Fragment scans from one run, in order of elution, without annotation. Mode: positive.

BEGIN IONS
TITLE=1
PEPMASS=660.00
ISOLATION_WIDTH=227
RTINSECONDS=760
642.464 142
641.461 335
621.486 77
620.483 357
619.479 880
266.248 100
210.149 265
209.165 168
182.154 486
139.087 69
128.071 102
111.044 132
100.116 999
100.079 65
95.090 68
83.093 186
81.077 80
55.055 153
END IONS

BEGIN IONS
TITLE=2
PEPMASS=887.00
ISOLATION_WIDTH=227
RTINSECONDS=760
619.480 107
210.149 407
209.165 287
180.895 118
164.921 491
162.977 167
147.003 260
144.928 246
128.954 999
114.893 175
112.896 397
103.016 138
100.116 223
98.922 106
96.925 310
95.090 103
89.066 190
80.955 213
END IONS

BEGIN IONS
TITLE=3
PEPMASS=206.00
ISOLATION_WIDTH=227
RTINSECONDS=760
115.054 79
105.071 85
100.116 999
98.988 225
95.090 92
95.053 148
93.074 76
91.059 198
85.072 98
83.093 119
81.077 106
79.059 107
67.054 105
65.039 96
59.061 75
57.070 82
55.055 285
53.039 78
END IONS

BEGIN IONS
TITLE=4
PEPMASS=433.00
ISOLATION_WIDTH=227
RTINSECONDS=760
343.307 95
242.175 58
227.175 94
213.178 64
210.149 224
182.154 185
111.044 148
101.118 60
100.116 877
100.079 108
98.988 651
91.060 70
83.093 294
83.057 115
82.073 126
81.077 60
67.054 63
55.055 999
END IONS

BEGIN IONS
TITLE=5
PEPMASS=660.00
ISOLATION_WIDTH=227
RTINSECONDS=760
642.465 116
641.461 294
621.485 65
620.482 306
619.479 769
266.248 77
210.149 281
209.165 175
182.154 487
139.087 61
128.071 110
111.044 133
101.118 67
100.116 999
100.079 66
83.093 184
81.077 65
55.055 148
END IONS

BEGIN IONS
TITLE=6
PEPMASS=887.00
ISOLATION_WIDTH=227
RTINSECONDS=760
210.149 417
209.165 304
180.895 93
164.921 476
162.977 122
147.003 238
144.928 276
128.954 999
114.893 152
112.896 397
103.016 117
100.116 233
98.922 106
97.068 100
96.925 289
89.066 182
81.077 96
80.955 198
END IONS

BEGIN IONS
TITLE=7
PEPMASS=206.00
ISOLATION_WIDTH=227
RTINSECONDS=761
115.054 70
107.087 77
105.071 86
100.116 999
98.988 233
95.090 117
95.054 158
91.059 208
85.072 83
83.093 120
81.077 127
79.059 101
67.054 114
65.039 99
59.061 69
57.070 80
55.055 285
53.039 83
END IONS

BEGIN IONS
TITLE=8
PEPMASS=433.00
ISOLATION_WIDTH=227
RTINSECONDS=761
343.307 96
227.175 114
210.149 248
182.154 182
111.044 132
110.060 60
100.116 871
100.079 115
98.988 606
98.100 60
91.060 81
83.093 297
83.057 117
82.073 119
81.077 71
67.054 60
59.061 69
55.055 999
END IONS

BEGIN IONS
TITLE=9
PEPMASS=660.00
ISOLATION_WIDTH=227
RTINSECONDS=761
642.465 74
641.461 184
620.483 198
619.479 494
266.248 55
210.149 278
209.165 182
183.158 57
182.154 479
139.087 59
128.071 116
111.044 131
101.118 63
100.116 999
100.079 64
83.093 170
81.077 56
55.055 141
END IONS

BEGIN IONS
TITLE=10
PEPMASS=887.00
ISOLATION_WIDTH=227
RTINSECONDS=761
867.631 105
845.649 160
210.149 412
209.165 317
180.895 119
164.921 431
162.977 134
147.003 253
144.928 260
128.954 999
114.893 137
112.896 376
103.016 128
100.116 248
98.922 97
96.925 267
89.066 158
80.955 199
END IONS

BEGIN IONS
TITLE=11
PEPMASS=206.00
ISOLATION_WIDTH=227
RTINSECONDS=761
115.054 104
111.044 80
105.071 100
100.116 999
98.988 266
95.090 139
95.054 184
93.074 84
91.060 249
83.093 140
81.077 129
79.059 138
67.054 122
65.039 118
59.061 93
57.070 80
55.055 316
53.039 84
END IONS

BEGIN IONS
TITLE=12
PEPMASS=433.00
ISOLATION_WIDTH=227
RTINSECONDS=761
343.307 121
227.175 130
210.149 260
182.154 202
111.044 150
101.118 58
100.116 928
100.079 115
98.988 624
98.100 60
91.059 80
83.093 302
83.057 120
82.073 122
81.077 71
67.054 70
59.061 62
55.055 999
END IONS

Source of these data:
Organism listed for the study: Air samples (PM2.5)
Instrument: Q Exactive HF-X
Preparation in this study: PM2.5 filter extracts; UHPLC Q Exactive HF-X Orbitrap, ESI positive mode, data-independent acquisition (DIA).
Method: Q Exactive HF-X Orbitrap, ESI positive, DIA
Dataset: MCOH LC-Orbitrap HRMS ESI+ POC Dataset
